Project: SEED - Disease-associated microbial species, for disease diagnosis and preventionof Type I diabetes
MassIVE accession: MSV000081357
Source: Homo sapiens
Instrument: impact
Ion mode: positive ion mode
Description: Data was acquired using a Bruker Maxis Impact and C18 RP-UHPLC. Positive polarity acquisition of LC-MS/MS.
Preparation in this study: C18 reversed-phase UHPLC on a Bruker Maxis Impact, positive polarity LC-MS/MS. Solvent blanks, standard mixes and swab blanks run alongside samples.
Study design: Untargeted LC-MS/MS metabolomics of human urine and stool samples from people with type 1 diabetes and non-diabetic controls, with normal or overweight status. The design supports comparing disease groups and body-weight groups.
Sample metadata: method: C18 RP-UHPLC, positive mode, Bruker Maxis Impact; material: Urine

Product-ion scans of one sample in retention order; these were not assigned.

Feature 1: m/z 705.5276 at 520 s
strong (>30%): 184.0770 542.4535 705.5288
medium (5-30%): 158.0845 365.1447 543.4578 702.5250 703.5053
weak (<5%): 117.0936 140.0727 176.0960 186.0812 226.9553 337.1118 366.1428 386.3877 524.4417 540.4680 541.4803 544.4630 571.4124 572.4097 670.4448 685.7781 701.5231 702.9507 703.3870 703.9506

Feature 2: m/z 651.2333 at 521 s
strong (>30%): 337.1119
medium (5-30%): 338.1155 648.4396 649.4517
weak (<5%): 339.1162 648.9400

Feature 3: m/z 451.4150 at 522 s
strong (>30%): 451.4163
medium (5-30%): 449.3375
weak (<5%): 423.3907 448.3505 448.3987 449.4144

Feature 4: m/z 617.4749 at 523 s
strong (>30%): 540.0192 617.4734
medium (5-30%): 317.1787 393.9833 415.9826 455.9971 476.0030 477.9991 558.0344 614.4693 615.4638
weak (<5%): 125.9976 247.9377 269.9421 289.9468 331.9650 333.9573 337.1140 351.9632 373.9741 386.3857 391.9825 413.9856 457.9889 480.4835 539.9337 602.0370 615.9092

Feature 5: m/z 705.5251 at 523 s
strong (>30%): 184.0773 365.1423 542.4534 705.5279
medium (5-30%): 138.0934 158.0844 540.4749 541.4813 543.4546 670.4731 702.5385 703.5145
weak (<5%): 140.0750 156.1055 176.0948 185.0770 226.9570 337.1128 366.1465 409.2762 522.4598 524.4325 544.4747 670.9758 671.4709 702.4512 703.2982 703.4105

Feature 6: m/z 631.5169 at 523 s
strong (>30%): 386.3860 387.3890 541.4850 631.5161
medium (5-30%): 200.1359 226.9567 228.1279 246.1374 488.4284 542.4892 612.0656 612.3944 628.4366 628.5460 629.4040 629.4686 629.5491
weak (<5%): 135.1202 218.1438 245.1548 440.4007 441.3341 487.3627 500.4178 501.4178 612.7431 627.9233 629.9208

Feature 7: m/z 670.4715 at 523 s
strong (>30%): 670.4730
medium (5-30%): 667.4599 667.5218 668.5270
weak (<5%): 175.1362 337.1086 389.2575 485.3560 536.4115 626.7463 667.4143 667.8881 667.9589 668.3535 668.4194 668.4536 668.9208 668.9629

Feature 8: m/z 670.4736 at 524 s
strong (>30%): 670.4723
medium (5-30%): 667.5308
weak (<5%): 117.0926 175.1411 365.1426 447.3029 526.5322 626.7463 667.4293 667.9052 667.9512 668.4006 668.4497 668.5297 668.9296

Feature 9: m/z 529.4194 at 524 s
strong (>30%): 529.4196
medium (5-30%): 526.4701
weak (<5%): 399.3149 508.4625 526.3848 527.3453 527.4014 527.4691

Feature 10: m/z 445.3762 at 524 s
strong (>30%): 443.3435
medium (5-30%): 161.1355 389.1746 442.3678 445.3794
weak (<5%): 121.1041 131.0874 135.1186 287.2069 409.3542 427.3515

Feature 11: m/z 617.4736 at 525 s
strong (>30%): 617.4726
medium (5-30%): 415.9805 476.0039 477.9987 540.0171 558.0324 597.7224 615.4632
weak (<5%): 125.9970 291.9482 317.1788 329.9631 333.9563 337.1118 349.9654 351.9674 391.9814 393.9791 413.9817 455.9972 457.9870 478.9863 480.4861 597.3907 598.0627 598.4113 614.4738 615.9112

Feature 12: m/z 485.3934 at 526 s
strong (>30%): 485.3917
weak (<5%): 95.0889 443.3076 466.4035 482.3730 482.4315 483.3670 483.4487

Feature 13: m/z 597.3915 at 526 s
strong (>30%): 595.3615 597.3918
medium (5-30%): 261.1339 539.3023 576.4878 577.4917 594.4246 594.5023 595.2941 595.4263 595.5079
weak (<5%): 133.0891 177.1181 441.3256 561.3883 594.3559 595.8779

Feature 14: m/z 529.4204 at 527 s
strong (>30%): 529.4188
medium (5-30%): 526.4719 527.4786
weak (<5%): 154.0900 508.4565 509.4550 526.3699 527.3427 527.3830 527.4201

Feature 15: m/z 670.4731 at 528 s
strong (>30%): 670.4723
weak (<5%): 117.0923 389.2618 407.2065 447.3025 525.5202 526.5291 667.4150 667.5170 667.9641 668.4107 668.4562 668.5356

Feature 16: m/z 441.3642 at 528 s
strong (>30%): 438.5152 441.3646
medium (5-30%): 438.4065 439.5140
weak (<5%): 95.0895 135.1230 161.1366 425.3556 439.3675 439.4055

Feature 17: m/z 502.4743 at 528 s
strong (>30%): 132.1053 502.4744
medium (5-30%): 81.0728 86.0986 95.0883 107.0880 109.1056 121.1061 123.1201 125.1373 135.1199 137.1348 149.1366 163.1522 175.1532 177.1690 189.1674 207.2161 217.1983 261.2588 275.2814 322.8758 371.3776 372.3770 459.3284 460.3345 499.3947 500.4113

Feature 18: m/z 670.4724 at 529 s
strong (>30%): 670.4722
weak (<5%): 186.1294 233.1803 389.2621 407.2120 525.5226 526.5267 617.3248 667.0954 667.3967 667.4639 667.5269 667.9700 668.4557 668.5225

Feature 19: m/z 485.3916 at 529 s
strong (>30%): 485.3917
weak (<5%): 159.1213 165.0943 445.3207 464.4364 466.3994 466.4555 482.4445 483.3677 483.4270

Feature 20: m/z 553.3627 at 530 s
strong (>30%): 550.4788 553.3665
medium (5-30%): 177.1168 217.1077 550.3730 550.4305 551.3280 551.3943 551.4770
weak (<5%): 165.0981 221.1395 386.3851 551.6407

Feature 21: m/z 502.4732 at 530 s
strong (>30%): 459.3328 460.3366
medium (5-30%): 132.1050 371.3772 502.4729
weak (<5%): 86.0981 95.0877 109.1046 149.1376 163.1520 372.3751 461.3405 463.3260 499.4019 500.3947 500.4216

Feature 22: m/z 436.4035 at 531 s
strong (>30%): 436.4039
weak (<5%): 95.0889 151.1291 419.3374 433.3254 433.4230 434.3156 434.3641

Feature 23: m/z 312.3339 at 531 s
strong (>30%): 149.0632 312.3329
medium (5-30%): 88.0780 105.0355
weak (<5%): 310.3162

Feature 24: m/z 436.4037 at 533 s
strong (>30%): 436.4034
weak (<5%): 121.1041 123.1164 149.1318 151.1245 173.1396 187.1553 191.1834 199.1535 233.1930 287.2444 434.3388 434.3784

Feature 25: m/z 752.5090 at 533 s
strong (>30%): 752.5095
weak (<5%): 89.0633 117.0945 133.0881 143.1128 144.0809 177.1159 188.1059 221.1460 232.1351 337.1139 377.2314 421.2491 726.1875 749.5261 750.0296 750.5366

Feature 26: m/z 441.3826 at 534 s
strong (>30%): 441.3829
medium (5-30%): 135.1186 233.1934 287.2448 438.3555 438.4105 438.5137 439.5184
weak (<5%): 107.0887 109.1038 121.1040 123.1203 133.1041 137.1347 147.1216 149.1001 149.1352 161.1353 177.1672 189.1673 191.1803 207.1807 215.1850 235.1747 303.2399 423.3706 439.3663 439.4183

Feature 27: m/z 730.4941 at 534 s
strong (>30%): 730.4957
weak (<5%): 89.0610 133.0886 144.0804 166.0936 177.1169 188.1067 337.1092 377.2191 421.2457 699.5001 726.8494 727.5112 728.0145 728.5046

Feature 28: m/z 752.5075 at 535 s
strong (>30%): 752.5089
weak (<5%): 89.0610 133.0881 144.0805 166.0943 177.1167 188.1108 337.1125 459.3370 686.4615 708.9862 716.4606 725.8595 726.1782 726.5233 749.4175 749.4980 749.5311 749.5740 750.0271 750.5038 750.5297 750.5817

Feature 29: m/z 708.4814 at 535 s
strong (>30%): 708.4812
medium (5-30%): 706.4952
weak (<5%): 89.0617 133.0887 144.0793 166.0945 177.1158 337.1186 365.1453 366.1477 705.4777 706.1668 706.8372

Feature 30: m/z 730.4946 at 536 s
strong (>30%): 730.4948
weak (<5%): 89.0628 133.0887 144.0811 166.0948 177.1154 188.1087 337.1137 377.2231 387.2575 414.3090 686.4590 694.4526 699.4941 699.9934 706.4946 726.5150 726.8576 727.1964 727.5118 728.0090 728.4581 728.5149

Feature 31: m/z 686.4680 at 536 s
strong (>30%): 686.4674
weak (<5%): 89.0618 133.0900 144.0793 166.0934 479.2757 683.5177 684.4806

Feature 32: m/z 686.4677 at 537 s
strong (>30%): 686.4683
weak (<5%): 89.0614 117.0927 133.0892 144.0795 166.0929 177.1156 377.2230 421.2494 683.4826 683.9672 684.4642 684.5026

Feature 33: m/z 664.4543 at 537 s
strong (>30%): 664.4542
weak (<5%): 89.0626 133.0887 144.0802 166.0954 177.1187 524.5166 597.4288 661.4464 661.4835 662.4331 662.4990

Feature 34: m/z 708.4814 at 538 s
strong (>30%): 708.4810
medium (5-30%): 365.1436 706.4960
weak (<5%): 89.0624 133.0883 166.0939 177.1168 188.1076 366.1472 367.3242 642.4393 664.4625 705.4888 706.1664 706.8353

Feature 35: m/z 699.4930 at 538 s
strong (>30%): 699.4949
medium (5-30%): 664.4536 664.9573
weak (<5%): 89.0620 117.0936 175.1373 177.1161 184.0786 226.9525 233.1787 311.3026 313.2068 349.1908 389.2642 401.2479 447.3039 505.3534 665.4583 665.9610 666.4580 696.4697 696.5281 696.9734 697.3687 697.4850 697.5486 697.9792

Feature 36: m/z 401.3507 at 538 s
strong (>30%): 399.3167 401.3510
medium (5-30%): 95.0884 109.1047 121.1035 135.1200 137.1359 147.1217 149.0963 149.1326 157.1048 175.1163 383.3411
weak (<5%): 93.0733 123.1202 145.1062 159.1208 173.1365 217.1964 275.2437 337.1151 365.3200 384.3443 399.2174 399.2578

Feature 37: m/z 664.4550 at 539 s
strong (>30%): 664.4557
weak (<5%): 89.0626 133.0885 144.0807 166.0931 177.1165 188.1069 377.2289 597.4277 661.4691 662.4727

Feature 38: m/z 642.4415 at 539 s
strong (>30%): 642.4412
weak (<5%): 89.0632 133.0893 144.0806 177.1156 377.2228 639.4583 640.4616

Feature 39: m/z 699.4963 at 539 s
strong (>30%): 699.4959
medium (5-30%): 664.4531 664.9573
weak (<5%): 117.0939 175.1374 184.0778 226.9560 337.1127 349.1923 401.2380 447.3028 560.5089 563.3927 658.4904 665.4609 665.9555 696.4780 696.5487 696.9747 697.4867 697.9794

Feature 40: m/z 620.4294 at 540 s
strong (>30%): 620.4286
medium (5-30%): 540.0198
weak (<5%): 89.0624 133.0888 144.0822 166.0946 177.1167 331.9640 351.9685 353.9599 393.9817 413.9859 415.9815 455.9972 476.0084 478.0020 541.0247 558.0308 617.4893 618.4166 618.4924

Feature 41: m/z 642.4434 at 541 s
strong (>30%): 642.4420
weak (<5%): 89.0627 133.0902 144.0823 166.0953 177.1173 188.1094 317.1796 337.1139 639.4683 640.4611

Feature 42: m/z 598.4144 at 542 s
strong (>30%): 598.4146
weak (<5%): 89.0635 133.0888 144.0805 166.0954 177.1173 595.4309 596.4510

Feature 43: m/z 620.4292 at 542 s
strong (>30%): 620.4282
medium (5-30%): 477.9987 540.0196
weak (<5%): 89.0625 125.9959 133.0885 144.0811 177.1170 269.9409 291.9470 331.9624 333.2019 351.9695 353.9630 393.9808 395.9744 413.9872 415.9813 455.9966 476.0024 541.0204 558.0278 559.0361 617.4896 618.4899

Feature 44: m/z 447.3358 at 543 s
strong (>30%): 447.3347
medium (5-30%): 389.1807 444.3548 445.2397 445.3431
weak (<5%): 107.0874 165.0953

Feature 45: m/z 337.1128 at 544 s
strong (>30%): 337.1129
medium (5-30%): 298.3181 335.1934

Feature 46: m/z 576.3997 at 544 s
strong (>30%): 576.4002
weak (<5%): 89.0614 133.0880 144.0795 177.1168 233.0815 337.1124 537.3234 573.3877 574.3981 574.4559

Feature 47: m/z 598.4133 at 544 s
strong (>30%): 598.4133
weak (<5%): 89.0617 133.0900 144.0814 166.0948 177.1163 595.3657 596.4018 596.4795

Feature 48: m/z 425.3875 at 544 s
strong (>30%): 422.3886 423.3929
medium (5-30%): 95.0884 107.0864 109.1040 119.0884 121.1042 133.1032 135.1204 149.1369 161.1361 177.1679 189.1680 217.1992 240.9256 407.3748
weak (<5%): 93.0720 123.1200 147.1203 159.1187 175.1525 203.1839 205.2007 215.1835 222.9140 269.2312 271.2485 425.3866

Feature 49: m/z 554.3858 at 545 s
strong (>30%): 554.3863
medium (5-30%): 551.4054
weak (<5%): 89.0624 133.0894 144.0804 177.1170 551.3485 551.4835 552.3482 552.4102 552.4788

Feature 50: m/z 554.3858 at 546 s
strong (>30%): 554.3858
medium (5-30%): 551.4058 552.4073
weak (<5%): 89.0635 133.0903 144.0809 145.1070 177.1169 211.1005 267.1270 341.3179 551.3445 552.3392 552.4911

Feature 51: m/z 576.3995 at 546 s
strong (>30%): 576.4000
weak (<5%): 133.0899 177.1164 233.0832 261.1148 337.1123 365.1442 537.3241 573.3937 574.3957 574.4365
